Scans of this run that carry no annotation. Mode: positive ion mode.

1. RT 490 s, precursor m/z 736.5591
strong (>30%): 226.9528 249.1435 377.2380 482.3130 485.2888 574.4669 675.4526 706.4799 734.4730 734.5187

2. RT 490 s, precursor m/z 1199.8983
strong (>30%): 226.9487 260.8862 267.1579 633.4471 657.1177 747.0153 1067.6281 1095.7114 1096.7321 1197.5973

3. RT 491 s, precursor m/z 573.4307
strong (>30%): 317.1719
medium (5-30%): 318.1752

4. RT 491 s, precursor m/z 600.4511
strong (>30%): 317.1733 345.2029
medium (5-30%): 117.0883 185.1328 231.1952 243.1752 249.1232 311.2163 318.1725 346.2033

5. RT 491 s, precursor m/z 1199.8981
strong (>30%): 158.8086 216.9211 265.9704 345.9134 373.1591 430.9031 646.4111 675.4789 829.4788 935.8104

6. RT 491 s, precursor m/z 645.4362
strong (>30%): 611.4230 611.9231 612.4302 643.4554
medium (5-30%): 226.9448 249.1123 319.1829 389.2203 642.4352 643.2783

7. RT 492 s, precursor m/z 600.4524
strong (>30%): 317.1743
medium (5-30%): 173.1557 185.1359 214.1566 231.1950 289.1004 318.1720 345.2052 597.4128 598.4075

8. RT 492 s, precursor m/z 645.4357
strong (>30%): 611.4224 611.9248 643.4650
medium (5-30%): 317.1681 361.1949 577.3997 601.3772 611.5096 612.4224 612.9377

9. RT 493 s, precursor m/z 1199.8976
strong (>30%): 184.0798 226.9512 265.9593 335.1947 362.9165 498.9028 563.3887 574.4193 892.5832 992.7156

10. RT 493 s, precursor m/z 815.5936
strong (>30%): 226.9499 365.1317 366.1310 449.2648 710.8962 811.6011 812.5492 812.6588 813.5805
medium (5-30%): 362.9271

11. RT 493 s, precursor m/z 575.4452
strong (>30%): 317.1724
medium (5-30%): 318.1767 319.1884 573.4072
weak (<5%): 139.1258 163.1458 320.1861 321.1696 468.3420 572.3876

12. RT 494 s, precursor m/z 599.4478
strong (>30%): 317.1731
medium (5-30%): 219.1823 315.1520 318.1801 319.1846 343.1887 399.7861 411.3782 596.3957 597.4229

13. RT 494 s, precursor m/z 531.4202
strong (>30%): 275.1613
medium (5-30%): 78.1048 234.1245 236.1351 248.0841 261.1456 262.1540 276.1656 279.1608 286.3261

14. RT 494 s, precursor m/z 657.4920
strong (>30%): 401.2288 402.2297 403.2390 655.4393
medium (5-30%): 211.0954 233.0788 305.1740 347.1723 347.2160 399.2096

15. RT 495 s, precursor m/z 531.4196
strong (>30%): 275.1613
medium (5-30%): 97.0930 106.9546 211.2187 212.8722 249.1376 261.1464 275.1111 276.1624 529.3890

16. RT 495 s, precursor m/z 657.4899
strong (>30%): 203.0225 233.0739 373.2286 399.2148 401.2298 401.2825 402.2302 403.2053 403.2442
medium (5-30%): 655.5463

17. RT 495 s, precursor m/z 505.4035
strong (>30%): 104.9384 125.0587 163.1078 207.1003 220.9583 307.1539 391.2084 394.2191 415.3461 502.3777

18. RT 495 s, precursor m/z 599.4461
strong (>30%): 226.9523 317.1729 596.4022 596.9042 597.4001
medium (5-30%): 295.1898 317.2089 319.1815 596.4596 597.4605

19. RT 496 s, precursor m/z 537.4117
strong (>30%): 535.3964
medium (5-30%): 64.0283 90.9770 129.9877 243.0390 357.2938 369.2079 431.8807 444.3257 471.3787

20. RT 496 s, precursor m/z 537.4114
strong (>30%): 535.4000
medium (5-30%): 93.9600 145.0660 279.1606 299.1629 311.9157 469.3726 469.4360 471.5755 525.8638

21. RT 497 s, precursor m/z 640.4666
strong (>30%): 121.1030 129.9901 179.0851 317.1749 401.2245 575.4288 611.9403 637.4395 637.4769 638.4576

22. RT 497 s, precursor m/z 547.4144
strong (>30%): 252.8869 263.1572 275.1515 291.1978 481.3657 485.7893 517.4160 544.4271 545.3919 545.4380

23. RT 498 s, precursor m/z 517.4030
strong (>30%): 233.1165
medium (5-30%): 234.1186 235.1291

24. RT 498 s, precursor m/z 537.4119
strong (>30%): 497.2812 535.3972
medium (5-30%): 237.1078 369.2057 383.4671 390.6776 471.3723 500.2690 500.3003 529.3762

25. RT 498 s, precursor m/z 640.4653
strong (>30%): 209.0791 211.0952 339.2957 357.1997 383.2208 411.3503 637.4525 637.5103 637.5212 638.4394

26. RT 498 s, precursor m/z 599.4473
strong (>30%): 317.1720
medium (5-30%): 249.1093 307.1862 318.1765 319.1851 345.2010 347.2177 596.4007 597.4658
weak (<5%): 285.2403

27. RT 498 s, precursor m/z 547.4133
strong (>30%): 261.1429 262.1556 288.1832 289.1749 291.1582 336.2841 347.2187 479.3586 529.3990 545.4056

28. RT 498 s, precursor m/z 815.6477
strong (>30%): 59.9194 207.1502 407.2097 485.2733 517.3795 533.2653 638.4027 813.0554 813.5135 813.5768

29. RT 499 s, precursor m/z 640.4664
strong (>30%): 209.0756 211.0920 265.9633 385.2406 401.2141 637.4579 637.9222 638.4433 638.5416 638.9135

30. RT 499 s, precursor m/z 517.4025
strong (>30%): 233.1139 235.1305
medium (5-30%): 101.0635 121.0987 215.1411 233.1428 234.1147 236.1359 514.9260 515.3870

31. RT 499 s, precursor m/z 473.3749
strong (>30%): 111.0800 122.0591 214.0051 257.2599 291.1342 313.1704 333.1659 399.9250 457.2916 471.3395

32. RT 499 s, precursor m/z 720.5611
strong (>30%): 91.0262 158.9616 433.2166 477.3577 561.4066 640.9393 692.6738 717.4922 718.5056 718.6032

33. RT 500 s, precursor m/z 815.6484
strong (>30%): 226.9539 233.1102 306.1369 365.1314 471.3473 473.3542 485.2902 537.4059 659.4806 813.5649

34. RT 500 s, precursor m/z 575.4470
strong (>30%): 319.1876
medium (5-30%): 164.0768 178.0698 240.9601 301.1780 317.1798 318.1751 320.1885 505.4010 573.4048

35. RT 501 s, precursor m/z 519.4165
strong (>30%): 233.1131 235.1299 517.3760
medium (5-30%): 68.9290 76.8811 184.8805 234.1186 236.1330 263.1591 400.8562

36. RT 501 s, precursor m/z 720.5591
strong (>30%): 158.9694 207.1403 285.9257 377.2294 537.3926 561.4052 649.4904 662.4499 717.4950 718.4974

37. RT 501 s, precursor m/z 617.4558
strong (>30%): 333.1657 334.1703 615.4251
medium (5-30%): 240.9613 315.1512 331.1518 335.1846 361.1898 547.3945 573.4441

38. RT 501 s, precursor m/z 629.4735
strong (>30%): 173.1538 214.1555 226.9568 231.1950 347.2175 429.2811 627.4600 629.4744
medium (5-30%): 330.2324 345.2102

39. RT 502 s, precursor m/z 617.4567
strong (>30%): 333.1657 334.1712 615.4136
medium (5-30%): 205.0382 317.1753 329.1241 331.1494 332.1470 335.1820 614.4229

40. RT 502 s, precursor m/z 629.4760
strong (>30%): 173.1536 226.9480 231.1971 345.2038 347.2191 428.3064 487.3381 626.4425 626.9402 627.4523

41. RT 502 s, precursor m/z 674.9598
strong (>30%): 640.4467 640.9456
medium (5-30%): 223.0931 226.9520 417.2230 419.2378 641.4469 641.9504 671.4553 672.4770

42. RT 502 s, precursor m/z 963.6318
strong (>30%): 211.1262 226.9509 289.0954 352.1701 473.2425 959.6057 959.6547 960.1868 960.6884 961.6650

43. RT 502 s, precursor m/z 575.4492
strong (>30%): 317.1726 319.1851 573.4131
medium (5-30%): 97.0715 291.1526 296.1984 320.1852 506.3853 508.4175 551.3839

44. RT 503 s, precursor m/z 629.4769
strong (>30%): 115.1118 173.1544 313.1987 345.2038 371.2380 625.9232 626.4193 626.9330 627.4534 627.4736

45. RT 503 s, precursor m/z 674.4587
strong (>30%): 640.4427 640.9438
medium (5-30%): 265.9598 417.2259 419.2279 641.4433 641.9479 671.4541 672.4796
weak (<5%): 226.9523

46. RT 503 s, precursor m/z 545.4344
strong (>30%): 261.1469
medium (5-30%): 86.9853 109.0625 122.0350 147.1137 151.0691 156.1759 262.1486 423.4952 543.3960

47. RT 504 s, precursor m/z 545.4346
strong (>30%): 261.1469
medium (5-30%): 262.1494
weak (<5%): 109.0647

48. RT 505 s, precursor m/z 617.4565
strong (>30%): 259.1726 261.1482 331.1815 333.1677 334.1739 335.1819 569.4088 615.4197
medium (5-30%): 217.1645 573.4536

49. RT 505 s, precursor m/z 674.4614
strong (>30%): 417.2255 418.2306 640.4448 640.9462 641.4501 671.4656 671.4998 672.4998 674.4635
medium (5-30%): 317.1758

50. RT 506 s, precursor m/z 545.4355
strong (>30%): 261.1473
medium (5-30%): 262.1516 289.1728 543.3520
weak (<5%): 119.0841 151.0791

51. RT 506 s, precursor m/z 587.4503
strong (>30%): 307.1874 317.1732 585.4665
medium (5-30%): 129.1253 316.1902 318.1781 319.1746 333.1979 566.4369 584.4540

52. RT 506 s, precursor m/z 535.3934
strong (>30%): 533.3820 535.4006
medium (5-30%): 129.9967 158.9602 205.1987 242.2552 276.2574 277.1761 419.2621 470.3927

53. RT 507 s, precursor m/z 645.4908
strong (>30%): 391.2466 641.4490 641.9517 642.4506 643.4554
medium (5-30%): 333.1659 335.1836 361.2009 575.4650 640.9580

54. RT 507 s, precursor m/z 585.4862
strong (>30%): 301.1405 301.1801 302.1769 317.1743 319.1847 329.2053 331.2333 348.2286 521.3851 583.4443

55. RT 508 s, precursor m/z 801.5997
strong (>30%): 226.9499 233.1070 262.2627 461.3015 517.2791 518.2838 543.3157 561.4069 797.5591 799.5458

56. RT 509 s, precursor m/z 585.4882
strong (>30%): 317.1707 583.4409
medium (5-30%): 161.0923 261.1435 283.2687 301.1418 301.1797 471.3116 481.2979 582.4124

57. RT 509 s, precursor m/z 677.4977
strong (>30%): 158.9652 337.2327 417.2193 418.2333 419.2400 640.4416 640.9406 673.4533 674.4736 675.4893

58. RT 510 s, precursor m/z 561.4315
strong (>30%): 133.1033 248.1030 275.1273 275.1581 310.3092 436.2888 540.3450 559.3953 559.5204 559.8730

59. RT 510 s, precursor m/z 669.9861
strong (>30%): 226.9533 391.2476 417.2254 666.4723 667.4524 667.5253 668.4686
medium (5-30%): 347.2058 469.9316 667.9478

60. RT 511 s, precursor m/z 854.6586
strong (>30%): 226.9515 362.9119 600.3295 851.5667 852.5629
medium (5-30%): 351.2118 403.2570 525.3349 683.8005 852.6218

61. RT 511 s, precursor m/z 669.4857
strong (>30%): 226.9541 265.9627 401.2304 417.2212 647.7753 665.4713 666.4754 666.7836 667.4911 667.4996

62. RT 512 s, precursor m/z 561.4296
strong (>30%): 279.1531 545.6182 559.2144 559.4047
medium (5-30%): 135.1137 275.1217 305.1687 369.3356 519.6801 557.3771

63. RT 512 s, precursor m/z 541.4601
strong (>30%): 148.1165 203.0903 245.0832 257.0458 280.9509 379.9666 404.1439 448.9276 468.7166 539.3217

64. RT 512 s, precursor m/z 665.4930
strong (>30%): 211.0974 226.9533 255.1173 644.9161 661.4963 662.4527 662.4750 662.4937 663.4916 665.4872

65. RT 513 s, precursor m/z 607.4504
strong (>30%): 129.9871 265.9684 605.4438
medium (5-30%): 108.0411 197.0806 209.0078 254.9910 270.9814 321.2351 528.9692

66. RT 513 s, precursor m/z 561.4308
strong (>30%): 109.0709 111.0759 261.1403 262.1537 275.1238 305.1741 418.3629 545.3720 559.4044 559.5225

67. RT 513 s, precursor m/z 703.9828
strong (>30%): 226.9514 669.4647 669.9690 670.4720 701.4999
medium (5-30%): 294.9355 362.9211 417.2308 430.9186 670.9658

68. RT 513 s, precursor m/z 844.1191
strong (>30%): 226.9488 362.9202 798.9135 807.5421 840.5759 840.5948 841.5891 842.5917
medium (5-30%): 321.1780 814.7122

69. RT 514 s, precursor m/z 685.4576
strong (>30%): 226.9489 377.2257 401.2291 403.2096 403.2504 404.2172 429.2602 430.2728 431.3150 683.4771

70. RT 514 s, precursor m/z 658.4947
strong (>30%): 173.1532 317.1714 401.2290 656.4506
medium (5-30%): 185.1283 243.1767 318.1688 402.2392 403.2442 656.4828

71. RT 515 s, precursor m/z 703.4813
strong (>30%): 669.4647 669.9651 701.4952
medium (5-30%): 226.9512 362.9254 417.2237 430.9184 545.4114 670.4682 670.9698

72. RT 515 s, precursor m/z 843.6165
strong (>30%): 226.9526 251.1286 362.9293 365.1383 430.9100 677.4661 685.4969 822.5838 840.5706 841.6000

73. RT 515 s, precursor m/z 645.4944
strong (>30%): 291.1971 336.1712 359.1807 387.2104 390.2351 391.2436 403.2411 642.3636 643.4539 643.4667

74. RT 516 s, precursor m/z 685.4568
strong (>30%): 401.2286 402.2303 403.2445 429.2685 683.4876
medium (5-30%): 129.9866 404.2491 430.3203 681.5762 683.5630

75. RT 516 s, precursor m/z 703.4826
strong (>30%): 669.4688 669.9650 670.4647
medium (5-30%): 226.9515 362.9223 417.2297 670.1708 670.9747 701.4996
weak (<5%): 226.9804

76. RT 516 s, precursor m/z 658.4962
strong (>30%): 173.1534 401.2292
medium (5-30%): 214.1526 231.1995 233.0802 371.2368 402.2325 589.4486 655.4442 656.4736

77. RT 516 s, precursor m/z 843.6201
strong (>30%): 211.0917 226.9491 265.9602 487.3291 539.4488 779.5765 830.5573 840.5800 841.5450 841.6019

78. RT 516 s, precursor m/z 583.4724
strong (>30%): 125.0210 158.9919 226.9497 243.0953 245.0460 249.2320 315.2259 327.2042 329.2061 363.4245

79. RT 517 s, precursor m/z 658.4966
strong (>30%): 401.2307
medium (5-30%): 115.1172 173.1539 174.1524 214.1599 402.2355 551.3214 561.3826 654.9407 655.4531

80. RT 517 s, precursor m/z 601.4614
strong (>30%): 317.1720
medium (5-30%): 316.1504 318.1710 319.1776 531.4073 599.4243
weak (<5%): 109.0978 131.0873 345.2006 365.1853

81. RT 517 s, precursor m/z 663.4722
strong (>30%): 327.0768 383.1422 439.2012 440.2066 495.2612 551.3270 661.4612 663.4752
medium (5-30%): 158.9691 607.3874

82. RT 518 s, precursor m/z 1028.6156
strong (>30%): 365.1358
medium (5-30%): 226.9529 265.9654 366.1387 367.1798 685.4328 686.4390 687.4384
weak (<5%): 367.1375 368.1345

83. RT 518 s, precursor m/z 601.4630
strong (>30%): 317.1716
medium (5-30%): 154.0952 199.2348 226.9523 265.9567 303.1691 318.1755 319.1890 345.2030 599.4329

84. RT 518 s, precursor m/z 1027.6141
strong (>30%): 365.1353
medium (5-30%): 226.9507 249.1468 362.9249 363.2154 366.1375 367.1394 685.4327 686.4385 1025.7297

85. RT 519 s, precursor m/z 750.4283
strong (>30%): 709.3789 710.3849 711.3807
medium (5-30%): 487.1850 669.4648 685.4318 686.4348 693.3507 694.3558 712.3801

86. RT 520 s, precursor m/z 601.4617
strong (>30%): 317.1731
medium (5-30%): 318.1761 319.1846
weak (<5%): 345.2031

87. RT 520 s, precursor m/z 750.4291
strong (>30%): 709.3773 710.3826 711.3828 712.3749
medium (5-30%): 387.2077 685.4348 693.3504 694.3555 747.5345 748.5072

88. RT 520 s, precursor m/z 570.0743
strong (>30%): 158.9636 226.9502 567.3690 568.4050
medium (5-30%): 130.0013 326.2331 362.9240 505.3867 567.4672 568.3698

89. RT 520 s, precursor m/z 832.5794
strong (>30%): 226.9520 764.5651 765.5676
medium (5-30%): 395.3809 630.4288 766.5770 829.5734 829.6120 829.6257 830.5411

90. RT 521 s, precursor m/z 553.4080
strong (>30%): 313.1801 314.1809
medium (5-30%): 122.1052 238.0640 263.1998 312.1672 314.2153 315.1747 550.6364 551.4647

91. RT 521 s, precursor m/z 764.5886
strong (>30%): 158.9641 226.9534 287.0896 482.3012 485.2934 507.2967 631.4235 744.8325 760.5480 762.5056

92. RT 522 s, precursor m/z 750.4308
strong (>30%): 709.3787 710.3824 711.3818
medium (5-30%): 331.1424 487.1884 685.4400 693.3442 694.3424 695.3414 712.3766

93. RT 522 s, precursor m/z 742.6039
strong (>30%): 129.9893 158.9667 245.2273 250.2546 262.2538 265.9648 417.2487 485.2876 532.5067 544.5042

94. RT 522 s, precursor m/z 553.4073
strong (>30%): 313.1806
medium (5-30%): 142.9428 263.1972 314.1841 315.1833 550.6333 551.6304
weak (<5%): 182.1716 249.9226 264.1989

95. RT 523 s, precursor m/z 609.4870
strong (>30%): 58.9320 184.1065 355.1426 497.3485 538.5519 570.3618 606.4461 607.4672 607.9159 607.9631

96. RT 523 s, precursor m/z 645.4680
strong (>30%): 233.0721 363.2038 643.4349 643.5027 645.4588
medium (5-30%): 226.9454 304.9792 333.1594 361.1960 597.4668

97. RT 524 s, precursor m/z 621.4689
strong (>30%): 211.1001 619.4537
medium (5-30%): 158.8312 164.9193 289.1797 309.1819 342.3094 442.2445 531.3980 618.4584

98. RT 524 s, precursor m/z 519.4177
strong (>30%): 263.1626
medium (5-30%): 71.9902 93.1118 159.1196 207.0429 224.2336 226.9546 263.1222 264.1635 439.1970

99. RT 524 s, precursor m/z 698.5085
strong (>30%): 158.9673 226.9530 417.2220 669.4547
medium (5-30%): 179.0050 225.1069 233.0798 362.9262 430.9108 695.6171

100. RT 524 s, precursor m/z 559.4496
strong (>30%): 261.1453 275.1606 276.1654
medium (5-30%): 127.9529 254.0105 262.1549 262.9719 263.1524 412.3603 556.3771

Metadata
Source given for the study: LapTop
Acquired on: maXis
Study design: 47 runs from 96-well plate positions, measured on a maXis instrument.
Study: LapTop v2
Repository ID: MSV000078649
